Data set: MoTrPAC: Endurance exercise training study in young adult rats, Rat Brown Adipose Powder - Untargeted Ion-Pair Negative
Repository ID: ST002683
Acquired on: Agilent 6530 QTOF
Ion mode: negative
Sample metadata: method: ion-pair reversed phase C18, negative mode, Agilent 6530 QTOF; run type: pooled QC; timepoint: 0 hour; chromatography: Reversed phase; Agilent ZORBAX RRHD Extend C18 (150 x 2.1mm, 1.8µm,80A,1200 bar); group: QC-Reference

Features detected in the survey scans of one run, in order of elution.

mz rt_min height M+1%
1149.017 14.05 2.9e3 -
1027.006 14.05 2.5e3 -
1198.026 14.05 2.0e3 -
995.008 14.05 2.0e3 -
741.011 14.05 1.9e3 -
1105.008 14.09 3.4e3 -
1097.004 14.09 3.3e3 -
225.917 14.09 2.5e3 -
965.002 14.09 2.4e3 -
993.006 14.09 2.3e3 -
316.907 14.10 8.5e3 -
1169.002 14.10 4.2e3 -
328.186 14.10 3.3e3 -
980.989 14.10 3.2e3 -
1069.004 14.10 3.0e3 -
825.982 14.10 2.4e3 -
972.997 14.10 2.3e3 -
954.211 14.10 2.3e3 -
1175.004 14.12 4.2e3 -
1145.012 14.12 3.6e3 -
1066.992 14.12 3.5e3 -
1108.996 14.12 3.4e3 -
1039.184 14.12 2.7e3 -
1148.022 14.12 2.5e3 -
1042.014 14.12 2.3e3 -
1040.013 14.12 2.1e3 -
868.022 14.14 5.1e3 -
1116.996 14.14 4.3e3 -
1173.005 14.14 3.7e3 -
1166.998 14.14 3.7e3 -
1070.999 14.14 3.6e3 -
1152.998 14.14 3.5e3 -
1064.989 14.14 3.5e3 -
1127.005 14.14 3.4e3 -
467.267 14.14 3.3e3 -
295.124 14.14 3.1e3 -
1020.991 14.14 2.8e3 -
1070.020 14.14 2.4e3 -
956.989 14.14 2.3e3 -
928.989 14.14 2.2e3 -
